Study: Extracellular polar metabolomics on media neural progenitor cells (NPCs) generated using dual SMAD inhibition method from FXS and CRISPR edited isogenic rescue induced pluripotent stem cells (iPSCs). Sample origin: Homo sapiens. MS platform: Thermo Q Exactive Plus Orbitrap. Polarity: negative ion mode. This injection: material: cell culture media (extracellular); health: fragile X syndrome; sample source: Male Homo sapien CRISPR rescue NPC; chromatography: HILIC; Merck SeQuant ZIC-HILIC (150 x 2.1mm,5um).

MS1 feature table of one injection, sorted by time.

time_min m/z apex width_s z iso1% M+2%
6.65 165.077 1.5e5 17 - - -
6.65 171.138 1.4e5 51 - - -
6.65 123.978 1.2e5 16 - - -
6.65 205.050 1.1e5 43 - - -
6.65 171.102 1.0e5 11 - - -
6.66 288.022 2.8e5 13 - - -
6.67 90.985 6.2e5 13 - - -
6.67 132.029 1.8e5 18 - - -
6.67 154.061 8.1e4 6 - - -
6.67 221.154 8.1e4 75 - - -
6.70 195.077 1.3e5 27 - - -
6.70 154.086 1.2e5 21 - - -
6.70 155.001 1.1e5 13 - - -
6.70 236.105 8.7e4 77 - - -
6.72 128.009 1.3e5 9 - - -
6.72 358.003 8.7e4 21 - - -
6.73 440.148 1.5e5 17 - - -
6.75 93.995 2.0e5 11 - - -
6.75 74.992 1.9e5 50 - - -
6.75 145.061 1.8e5 38 - - -
6.75 153.066 1.4e5 31 - - -
6.75 183.077 1.1e5 11 - - -
6.75 323.098 9.6e4 92 - - -
6.75 185.111 8.4e4 13 - - -
6.77 162.066 4.4e5 7 - - -
6.77 214.073 3.1e5 51 - - -
6.77 146.035 2.9e5 6 - - -
6.77 148.062 2.4e5 94 - - -
6.77 134.071 2.1e5 11 - - -
6.77 200.057 1.9e5 6 - - -
6.77 166.061 1.8e5 6 - - -
6.77 156.066 1.8e5 40 - - -
6.77 133.059 1.7e5 6 - - -
6.77 178.061 1.7e5 13 - - -
6.77 162.077 1.5e5 13 - - -
6.77 252.088 1.5e5 27 - - -
6.77 217.083 1.4e5 10 - - -
6.77 200.023 1.4e5 11 - - -
6.77 212.057 1.4e5 10 - - -
6.77 229.084 1.3e5 16 - - -
